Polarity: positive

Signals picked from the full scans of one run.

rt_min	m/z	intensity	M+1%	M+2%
7.06	282.673	1.5e4	-	-
7.06	323.639	1.2e4	38	-
7.06	281.837	9.2e3	-	-
7.06	184.073	7.6e3	-	-
7.06	626.301	6.6e3	-	-
7.06	273.674	6.1e3	-	-
7.06	315.650	5.5e3	24	-
7.06	554.333	5.2e3	76	-
7.06	332.623	4.9e3	-	-
7.06	552.330	4.6e3	66	-
7.06	630.302	4.1e3	-	-
7.06	625.313	1.2e4	-	-
7.06	592.345	7.6e3	38	20
7.06	614.337	6.4e3	26	-
7.06	303.192	5.4e3	43	-
7.07	467.297	1.9e4	-	-
7.07	735.417	7.4e3	50	-
7.07	291.170	7.1e3	-	-
7.07	512.415	5.6e3	27	-
7.08	355.282	1.4e4	29	-
7.09	603.539	5.3e3	-	-
7.09	501.339	4.5e3	-	-
7.09	156.041	4.1e3	-	-
7.10	143.995	6.6e3	-	-
7.10	429.325	4.0e3	-	-
7.10	184.003	5.6e3	-	-
7.10	429.317	4.8e3	-	-
7.11	142.978	1.2e4	-	-
7.11	603.532	6.1e3	41	-
7.11	549.250	5.3e3	-	-
7.11	725.543	5.2e3	-	-
7.11	724.529	4.5e3	-	-
7.12	533.284	9.4e3	28	-
7.12	490.330	8.5e3	23	-
7.12	115.963	8.0e3	-	-
7.12	441.296	6.5e3	-	-
7.12	297.240	5.6e3	-	-
7.12	503.243	5.0e3	-	-
7.13	530.320	2.0e4	23	-
7.13	339.289	1.3e4	-	-
7.13	273.646	8.9e3	-	-
7.13	367.319	7.7e3	26	-
7.13	475.281	1.4e4	-	-
7.14	221.120	1.3e4	28	-
7.14	487.238	6.1e3	-	-
7.14	634.340	5.3e3	35	-
7.14	437.774	4.9e3	-	-
7.14	135.117	4.0e3	-	-
7.15	397.244	1.6e4	30	-
7.15	430.210	1.5e4	21	-
7.15	344.261	1.1e4	16	-
7.15	255.232	1.1e4	19	-
7.15	334.205	1.0e4	20	-
7.15	458.800	1.0e4	62	-
7.15	293.176	8.7e3	-	-
7.15	340.253	7.1e3	66	-
7.15	550.628	6.7e3	-	-
7.15	513.143	6.3e3	-	-
7.15	481.196	6.1e3	-	-
7.15	290.653	5.5e3	-	-
7.15	131.001	4.7e3	-	-
7.15	437.782	4.4e3	-	-
7.15	294.672	1.9e4	37	-
7.15	238.222	1.2e4	-	-
7.15	204.625	1.0e4	-	-
7.15	193.117	9.8e3	24	-
7.15	367.212	8.2e3	21	-
7.15	176.122	6.3e3	31	-
7.16	185.115	7.5e3	-	-
7.16	497.169	7.0e3	-	-
7.17	669.412	4.2e3	-	-
7.17	752.530	4.1e3	-	-
7.18	379.284	6.4e3	-	-
7.18	706.529	4.8e3	45	-
7.18	125.084	7.8e3	-	-
7.18	706.521	5.0e3	43	-
7.18	261.130	5.0e3	-	-
7.19	343.287	4.2e3	-	-
7.20	197.173	1.7e4	-	-
7.20	357.144	5.1e3	-	-
7.21	285.221	1.6e4	19	-
7.21	359.150	1.6e4	22	-
7.21	325.200	1.0e4	30	26
7.21	267.210	5.2e3	-	-
7.21	229.142	5.2e3	-	-
7.21	409.164	4.5e3	-	-
7.21	621.435	8.1e3	-	-
7.21	347.193	5.4e3	-	-
7.21	811.597	4.5e3	-	-
7.22	300.290	2.1e4	19	-
7.22	505.277	6.7e3	-	-
7.22	388.390	5.9e3	36	-
7.22	354.289	4.4e3	-	-
7.22	461.234	2.4e4	23	-
7.22	502.261	5.2e3	25	-
7.22	567.271	4.6e3	33	-
7.22	746.596	4.5e3	-	-
7.22	261.646	4.3e3	-	-
7.22	805.555	3.9e3	-	-
7.23	294.315	2.8e4	21	-
